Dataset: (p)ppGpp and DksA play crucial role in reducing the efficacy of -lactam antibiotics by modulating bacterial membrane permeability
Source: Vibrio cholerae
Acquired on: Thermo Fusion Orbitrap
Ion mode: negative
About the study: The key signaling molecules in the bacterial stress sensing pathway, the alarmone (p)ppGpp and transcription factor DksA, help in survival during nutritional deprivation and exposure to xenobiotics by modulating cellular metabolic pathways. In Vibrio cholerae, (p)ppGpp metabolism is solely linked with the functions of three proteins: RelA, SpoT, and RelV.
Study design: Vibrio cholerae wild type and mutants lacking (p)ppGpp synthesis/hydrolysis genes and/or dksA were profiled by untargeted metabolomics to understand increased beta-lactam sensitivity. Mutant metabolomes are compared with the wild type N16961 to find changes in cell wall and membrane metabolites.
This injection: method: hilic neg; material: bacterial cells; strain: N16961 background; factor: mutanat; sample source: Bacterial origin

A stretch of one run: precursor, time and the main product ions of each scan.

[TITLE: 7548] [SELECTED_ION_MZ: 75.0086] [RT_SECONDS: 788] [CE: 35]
• 75.0083 (100)
• 56.3059 (53)
• 53.1304 (46)
• 51.3722 (43)
• 51.2224 (42)
• 58.2602 (42)
• 63.2233 (41)
• 72.7795 (40)
• 55.6707 (40)
• 56.8309 (37)

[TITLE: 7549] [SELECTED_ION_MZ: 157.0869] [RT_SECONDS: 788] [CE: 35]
• 59.0135 (100)

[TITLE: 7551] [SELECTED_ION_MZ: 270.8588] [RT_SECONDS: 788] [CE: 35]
• 59.0134 (100)
• 58.0338 (59)
• 58.0397 (53)
• 164.1414 (47)
• 57.0079 (43)

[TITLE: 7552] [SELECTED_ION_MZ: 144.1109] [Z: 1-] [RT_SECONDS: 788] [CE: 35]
• 61.9880 (100)
• 118.0147 (75)
• 51.0372 (75)
• 103.9335 (75)
• 87.0203 (62)

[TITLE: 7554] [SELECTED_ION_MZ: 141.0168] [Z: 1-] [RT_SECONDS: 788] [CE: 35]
• 59.0135 (100)
• 78.9184 (2)

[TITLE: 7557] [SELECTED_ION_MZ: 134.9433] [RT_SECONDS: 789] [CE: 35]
• 59.0134 (100)
• 63.9855 (69)
• 133.1676 (65)
• 132.8490 (62)
• 61.0357 (59)
• 117.0277 (57)

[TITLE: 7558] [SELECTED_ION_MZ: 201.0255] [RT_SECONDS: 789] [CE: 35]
• 59.0135 (100)
• 173.5428 (44)
• 68.6040 (15)
• 55.3416 (15)
• 115.3280 (15)
• 78.5502 (15)
• 51.2801 (14)
• 85.0832 (13)
• 162.5963 (13)
• 54.1293 (12)
• 50.0823 (12)

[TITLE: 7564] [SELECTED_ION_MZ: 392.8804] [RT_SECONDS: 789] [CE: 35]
• 59.0133 (100)
• 156.9904 (40)
• 341.3840 (26)
• 77.8914 (25)
• 141.0168 (24)
• 354.2240 (22)
• 229.8907 (22)
• 57.0380 (21)
• 177.9617 (19)

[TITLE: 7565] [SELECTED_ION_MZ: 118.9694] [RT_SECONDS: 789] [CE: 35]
• 59.0135 (100)

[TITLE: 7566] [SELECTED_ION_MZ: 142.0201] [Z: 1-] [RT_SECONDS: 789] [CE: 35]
• 59.0135 (100)
• 60.0167 (21)
• 111.7441 (7)
• 123.7890 (7)
• 106.3954 (6)
• 53.4720 (6)
• 50.8661 (5)
• 54.7030 (5)
• 135.3332 (5)
• 136.4861 (5)
• 72.4283 (5)

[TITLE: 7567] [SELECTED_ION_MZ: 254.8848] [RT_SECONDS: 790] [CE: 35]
• 59.0135 (100)
• 156.9903 (4)
• 164.9254 (3)
• 64.0541 (2)
• 61.0864 (2)

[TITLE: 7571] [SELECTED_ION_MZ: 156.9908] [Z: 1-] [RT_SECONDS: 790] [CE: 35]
• 59.0135 (100)

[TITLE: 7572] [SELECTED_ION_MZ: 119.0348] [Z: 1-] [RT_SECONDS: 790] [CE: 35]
• 59.0135 (100)

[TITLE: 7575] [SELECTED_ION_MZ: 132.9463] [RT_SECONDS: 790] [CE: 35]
• 59.0135 (100)
• 76.9971 (20)
• 94.0994 (19)
• 86.9176 (17)

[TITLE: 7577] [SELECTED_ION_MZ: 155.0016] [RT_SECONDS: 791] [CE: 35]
• 59.0135 (100)
• 76.9695 (2)

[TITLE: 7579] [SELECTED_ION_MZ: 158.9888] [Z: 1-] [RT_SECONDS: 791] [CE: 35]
• 59.0135 (100)
• 60.0167 (3)
• 61.0176 (3)
• 60.9925 (2)
• 139.0384 (2)
• 56.0220 (2)
• 150.9257 (2)
• 80.9373 (1)

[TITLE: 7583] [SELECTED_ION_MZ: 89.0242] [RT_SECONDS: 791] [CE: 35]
• 89.0240 (100)
• 86.1942 (51)
• 80.3392 (41)
• 61.8710 (39)

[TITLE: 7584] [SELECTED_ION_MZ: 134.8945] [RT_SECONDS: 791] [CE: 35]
• 59.0134 (100)
• 134.8939 (79)
• 99.9252 (55)
• 67.0712 (42)

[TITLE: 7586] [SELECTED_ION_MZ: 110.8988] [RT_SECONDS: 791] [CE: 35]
• 90.0349 (100)
• 82.4771 (98)
• 64.8603 (92)
• 96.8148 (91)
• 63.5770 (86)
• 100.9687 (82)

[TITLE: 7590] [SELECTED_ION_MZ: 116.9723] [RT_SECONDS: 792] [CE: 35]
• 59.0133 (100)
• 73.0290 (33)
• 94.8767 (29)
• 86.6046 (26)

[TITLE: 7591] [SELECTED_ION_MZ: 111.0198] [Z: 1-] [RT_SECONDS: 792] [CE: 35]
• 111.0196 (100)
• 71.9395 (61)
• 82.0479 (57)

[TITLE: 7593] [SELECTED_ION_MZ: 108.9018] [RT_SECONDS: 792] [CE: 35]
• 60.6518 (100)
• 96.2805 (98)
• 60.5803 (98)
• 56.8492 (98)
• 71.6857 (96)
• 76.2599 (96)
• 83.0799 (94)
• 66.6776 (94)
• 73.2444 (93)
• 58.8316 (90)

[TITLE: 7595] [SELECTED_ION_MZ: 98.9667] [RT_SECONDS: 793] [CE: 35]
• 60.9926 (100)
• 59.0134 (46)
• 53.3828 (24)
• 81.3312 (24)
• 78.3674 (23)
• 69.1788 (22)

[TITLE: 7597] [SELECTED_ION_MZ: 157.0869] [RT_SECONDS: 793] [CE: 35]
• 59.0135 (100)

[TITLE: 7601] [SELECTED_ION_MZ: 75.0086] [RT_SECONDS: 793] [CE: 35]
• 75.0083 (100)
• 50.4104 (41)
• 60.5534 (37)
• 56.5932 (33)
• 55.7232 (32)

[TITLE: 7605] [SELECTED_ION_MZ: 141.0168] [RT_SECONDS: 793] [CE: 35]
• 59.0135 (100)

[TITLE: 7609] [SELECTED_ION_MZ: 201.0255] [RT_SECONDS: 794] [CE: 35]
• 59.0135 (100)
• 110.9124 (13)
• 137.0037 (10)
• 65.9329 (10)
• 79.0234 (10)
• 74.8953 (9)

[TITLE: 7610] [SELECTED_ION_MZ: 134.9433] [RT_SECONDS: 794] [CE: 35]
• 59.0135 (100)
• 69.7084 (87)
• 71.5527 (78)
• 99.9254 (75)
• 50.8876 (74)
• 117.5655 (74)
• 61.6908 (70)
• 50.5722 (70)
• 95.7272 (69)
• 52.4961 (68)

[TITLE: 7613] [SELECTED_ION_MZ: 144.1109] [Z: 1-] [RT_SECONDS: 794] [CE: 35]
• 61.9880 (100)
• 65.0543 (72)
• 120.1475 (71)
• 59.0134 (65)
• 86.9703 (58)
• 53.9042 (58)

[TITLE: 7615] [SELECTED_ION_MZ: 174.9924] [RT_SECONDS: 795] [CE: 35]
• 59.0135 (100)
• 116.1360 (21)
• 89.9492 (19)
• 107.9848 (17)
• 149.8563 (15)

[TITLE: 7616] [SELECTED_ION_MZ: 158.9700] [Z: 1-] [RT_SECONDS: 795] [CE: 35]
• 59.0135 (100)
• 61.0176 (5)
• 60.0168 (3)
• 139.8342 (2)
• 113.0138 (2)
• 60.0864 (1)

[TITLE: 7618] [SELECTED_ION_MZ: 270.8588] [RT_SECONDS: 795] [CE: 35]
• 179.4602 (100)
• 128.8051 (86)
• 71.5119 (82)
• 50.9382 (79)
• 64.5008 (78)
• 179.6410 (75)
• 66.4012 (73)
• 52.9631 (72)
• 65.5416 (72)
• 51.2594 (72)
• 101.3205 (71)
• 157.4307 (69)
• 88.8139 (67)

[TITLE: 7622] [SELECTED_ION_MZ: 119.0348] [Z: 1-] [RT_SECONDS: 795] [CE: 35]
• 59.0135 (100)

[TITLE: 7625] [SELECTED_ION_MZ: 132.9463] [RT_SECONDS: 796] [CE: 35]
• 59.0135 (100)
• 73.3254 (15)
• 71.3418 (14)
• 73.0128 (14)
• 57.8299 (13)
• 122.6123 (13)
• 53.7643 (12)

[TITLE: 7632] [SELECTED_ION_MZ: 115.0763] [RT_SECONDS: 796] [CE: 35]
• 56.7164 (100)

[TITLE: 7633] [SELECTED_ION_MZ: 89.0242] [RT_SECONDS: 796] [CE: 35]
• 89.0240 (100)
• 73.9748 (54)
• 50.9339 (50)
• 82.9200 (47)

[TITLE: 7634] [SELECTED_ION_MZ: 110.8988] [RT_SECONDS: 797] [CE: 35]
• 53.7902 (100)
• 100.9333 (85)
• 75.3177 (84)
• 61.3932 (80)
• 84.1222 (75)

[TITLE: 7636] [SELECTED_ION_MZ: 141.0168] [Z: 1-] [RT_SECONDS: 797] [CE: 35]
• 59.0135 (100)
• 78.9183 (1)

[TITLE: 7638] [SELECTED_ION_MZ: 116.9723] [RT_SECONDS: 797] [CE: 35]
• 59.0134 (100)
• 73.0290 (48)
• 102.0024 (47)
• 99.9251 (43)
• 68.0078 (37)
• 74.8752 (34)
• 92.1274 (34)

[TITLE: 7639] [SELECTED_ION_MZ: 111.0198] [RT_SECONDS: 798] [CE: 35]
• 111.0194 (100)
• 75.0445 (43)
• 67.2118 (34)
• 53.3737 (34)

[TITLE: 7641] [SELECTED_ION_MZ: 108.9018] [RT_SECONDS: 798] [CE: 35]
• 52.2851 (100)
• 100.0140 (97)
• 59.9119 (92)

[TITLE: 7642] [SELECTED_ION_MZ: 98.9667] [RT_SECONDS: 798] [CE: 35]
• 60.9928 (100)
• 59.0134 (51)
• 94.0168 (24)
• 61.0519 (21)

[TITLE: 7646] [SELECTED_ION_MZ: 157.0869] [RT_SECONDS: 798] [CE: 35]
• 59.0135 (100)

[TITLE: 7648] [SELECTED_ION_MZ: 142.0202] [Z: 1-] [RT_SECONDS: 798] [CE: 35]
• 59.0135 (100)
• 60.0167 (21)
• 70.9003 (6)
• 57.9535 (5)

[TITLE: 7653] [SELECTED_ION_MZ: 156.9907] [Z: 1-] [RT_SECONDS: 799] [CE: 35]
• 59.0135 (100)

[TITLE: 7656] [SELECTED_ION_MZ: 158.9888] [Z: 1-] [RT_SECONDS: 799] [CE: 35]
• 59.0135 (100)
• 61.0176 (5)
• 60.0167 (3)
• 63.9563 (2)
• 62.0223 (2)

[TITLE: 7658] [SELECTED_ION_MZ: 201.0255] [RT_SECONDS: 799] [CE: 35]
• 59.0135 (100)
• 192.8296 (12)
• 84.9410 (9)
• 156.9661 (8)

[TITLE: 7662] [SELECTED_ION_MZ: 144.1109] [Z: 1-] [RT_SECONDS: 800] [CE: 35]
• 61.9879 (100)
• 108.9553 (77)
• 102.5380 (69)
• 55.2523 (66)
• 70.0107 (64)
• 56.3650 (63)
• 55.6996 (63)
• 115.3308 (63)
• 58.3141 (62)
• 81.6259 (62)
• 50.6497 (61)

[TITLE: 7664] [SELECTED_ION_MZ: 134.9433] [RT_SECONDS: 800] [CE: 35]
• 59.0134 (100)
• 107.0356 (38)
• 53.0230 (34)
• 105.0671 (32)
• 124.8734 (28)

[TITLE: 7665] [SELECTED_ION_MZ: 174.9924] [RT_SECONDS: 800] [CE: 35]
• 59.0134 (100)
• 109.9223 (24)
• 54.0664 (24)
• 150.8091 (22)

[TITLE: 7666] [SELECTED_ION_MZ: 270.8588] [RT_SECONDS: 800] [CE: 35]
• 99.3453 (100)
• 138.0162 (100)
• 67.4795 (96)
• 212.2318 (89)
• 92.9255 (82)
• 77.7004 (81)

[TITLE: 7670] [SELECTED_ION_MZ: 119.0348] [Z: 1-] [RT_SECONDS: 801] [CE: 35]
• 59.0135 (100)

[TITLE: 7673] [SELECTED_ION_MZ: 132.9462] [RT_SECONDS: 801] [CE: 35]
• 59.0135 (100)
• 68.9853 (21)
• 110.1087 (19)
• 89.0591 (17)
• 65.0142 (15)

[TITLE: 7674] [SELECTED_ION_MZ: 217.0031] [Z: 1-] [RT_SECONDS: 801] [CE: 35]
• 59.0135 (100)
• 174.9921 (31)
• 217.0031 (6)
• 74.0851 (5)
• 196.0119 (5)

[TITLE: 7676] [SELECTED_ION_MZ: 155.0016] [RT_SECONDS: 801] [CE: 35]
• 59.0135 (100)
• 76.9695 (2)

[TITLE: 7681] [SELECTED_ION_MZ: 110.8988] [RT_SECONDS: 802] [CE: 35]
• 58.0721 (100)
• 77.6059 (100)
• 97.5197 (99)
• 72.6122 (99)
• 52.4601 (96)
• 75.3886 (95)
• 87.1019 (93)
• 64.8122 (89)

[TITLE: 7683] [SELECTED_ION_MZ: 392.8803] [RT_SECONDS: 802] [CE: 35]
• 59.0135 (100)
• 238.8239 (25)
• 343.0834 (24)
• 141.0159 (22)
• 384.4756 (22)
• 57.9187 (19)

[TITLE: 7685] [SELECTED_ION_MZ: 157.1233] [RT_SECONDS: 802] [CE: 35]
• 59.0135 (100)

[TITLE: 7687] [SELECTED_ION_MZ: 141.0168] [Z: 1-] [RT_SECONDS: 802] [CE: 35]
• 59.0135 (100)

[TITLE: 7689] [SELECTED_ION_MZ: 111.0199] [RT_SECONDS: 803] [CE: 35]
• 111.0193 (100)
• 74.7509 (64)
• 56.4393 (62)
• 74.2274 (61)
• 67.5888 (60)
• 53.2975 (59)
• 54.2189 (55)

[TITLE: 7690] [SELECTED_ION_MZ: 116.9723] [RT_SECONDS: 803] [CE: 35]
• 59.0134 (100)
• 73.0292 (78)
• 93.6358 (70)
• 57.7582 (68)
• 65.4576 (68)
• 69.1130 (65)
• 56.8224 (59)
• 79.6420 (59)

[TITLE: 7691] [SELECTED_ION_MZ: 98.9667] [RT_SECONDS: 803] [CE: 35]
• 60.9926 (100)
• 59.0133 (43)
• 51.2049 (24)
• 82.1820 (24)
• 90.9300 (22)
• 60.4836 (21)
• 63.6887 (20)

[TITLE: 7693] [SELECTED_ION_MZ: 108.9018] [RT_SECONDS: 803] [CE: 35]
• 62.1319 (100)
• 60.0419 (95)
• 63.6881 (91)
• 97.9899 (89)
• 79.7103 (79)
• 98.1995 (78)
• 53.4247 (77)
• 54.9577 (75)
• 94.5617 (73)

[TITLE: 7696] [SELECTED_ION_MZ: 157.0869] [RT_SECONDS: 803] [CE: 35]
• 59.0135 (100)

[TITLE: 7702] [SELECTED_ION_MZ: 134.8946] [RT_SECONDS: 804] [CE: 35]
• 59.0134 (100)
• 134.8940 (77)
• 66.0613 (46)
• 58.0132 (46)
• 69.9768 (43)

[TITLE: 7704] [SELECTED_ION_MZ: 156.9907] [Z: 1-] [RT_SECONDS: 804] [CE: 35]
• 59.0135 (100)

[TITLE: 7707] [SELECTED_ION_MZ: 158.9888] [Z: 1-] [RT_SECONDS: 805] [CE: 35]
• 59.0135 (100)
• 61.0176 (5)
• 60.0167 (3)
• 78.8884 (2)
• 97.8905 (2)
• 60.9926 (2)
• 75.0061 (2)

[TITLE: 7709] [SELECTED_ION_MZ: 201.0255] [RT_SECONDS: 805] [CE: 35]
• 59.0135 (100)
• 68.8940 (12)
• 123.9662 (11)
• 104.9926 (11)
• 73.0817 (10)

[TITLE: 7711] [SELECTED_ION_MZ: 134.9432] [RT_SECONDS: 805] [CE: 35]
• 59.0134 (100)
• 55.0854 (36)
• 126.8321 (32)

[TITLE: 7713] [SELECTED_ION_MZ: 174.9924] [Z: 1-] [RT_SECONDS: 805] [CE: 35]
• 59.0135 (100)
• 132.9814 (21)
• 152.0401 (15)
• 64.8856 (13)

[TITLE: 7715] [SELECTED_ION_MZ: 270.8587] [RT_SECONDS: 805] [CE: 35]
• 59.0133 (100)
• 84.0963 (78)
• 197.8854 (76)
• 50.0428 (74)

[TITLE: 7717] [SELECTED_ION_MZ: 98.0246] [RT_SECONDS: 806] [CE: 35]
• 56.1303 (100)
• 52.2933 (99)
• 65.1654 (99)
• 93.1645 (98)
• 74.0163 (97)
• 76.9683 (96)
• 63.8652 (92)
• 58.5212 (87)
• 92.3027 (84)

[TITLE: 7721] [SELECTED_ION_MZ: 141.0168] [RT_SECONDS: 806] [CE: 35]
• 59.0135 (100)
• 78.9184 (1)

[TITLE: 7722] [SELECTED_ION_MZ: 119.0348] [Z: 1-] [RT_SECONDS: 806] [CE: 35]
• 59.0135 (100)
